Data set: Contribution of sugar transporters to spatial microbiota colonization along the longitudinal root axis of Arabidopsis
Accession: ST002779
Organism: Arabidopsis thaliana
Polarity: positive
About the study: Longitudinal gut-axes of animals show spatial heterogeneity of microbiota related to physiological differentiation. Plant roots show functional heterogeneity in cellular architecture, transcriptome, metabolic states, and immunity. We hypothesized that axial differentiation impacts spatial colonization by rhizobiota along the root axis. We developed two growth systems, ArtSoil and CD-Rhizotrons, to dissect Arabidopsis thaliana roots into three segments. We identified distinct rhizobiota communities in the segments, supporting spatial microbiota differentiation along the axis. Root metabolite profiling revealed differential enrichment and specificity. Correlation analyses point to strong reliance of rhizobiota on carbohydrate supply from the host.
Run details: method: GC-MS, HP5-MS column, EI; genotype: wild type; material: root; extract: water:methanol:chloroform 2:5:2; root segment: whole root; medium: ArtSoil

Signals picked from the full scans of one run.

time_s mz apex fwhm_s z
1310 192.086 2.8e3 2 -
1311 450.204 2.3e4 2 1
1311 243.119 1.9e4 2 1
1311 271.114 1.8e4 2 1
1311 129.035 9.4e3 2 -
1311 103.055 9.1e3 2 1
1311 309.129 8.7e3 2 1
1311 319.152 6.5e3 2 1
1311 117.035 6.1e3 2 -
1311 232.091 6.0e3 1 -
1311 234.103 4.5e3 2 -
1311 229.104 4.1e3 2 -
1311 245.109 3.9e3 2 -
1311 236.119 3.9e3 2 -
1311 235.110 3.7e3 2 -
1311 147.172 3.1e3 6 -
1311 203.087 3.0e3 3 -
1311 332.150 2.9e3 2 -
1311 231.089 2.7e3 1 -
1311 130.064 2.7e3 2 -
1311 407.272 3.7e3 2 1
1311 227.176 5.0e3 1 1
1312 343.033 2.8e3 2 -
1313 331.145 2.9e3 3 -
1313 433.202 1.4e4 2 1
1313 230.112 1.0e4 2 -
1313 305.137 9.3e3 2 -
1313 189.074 6.9e3 2 -
1313 318.146 6.2e3 2 -
1313 265.105 5.2e3 2 -
1313 133.043 4.7e3 3 -
1313 306.140 3.7e3 2 -
1313 539.245 3.4e3 2 1
1313 143.052 3.2e3 2 -
1313 291.122 3.2e3 2 1
1313 523.251 4.9e3 2 1
1313 73.123 4.5e3 3 -
1313 343.151 3.6e3 2 -
1313 231.110 3.1e3 2 -
1313 255.015 2.7e3 8 -
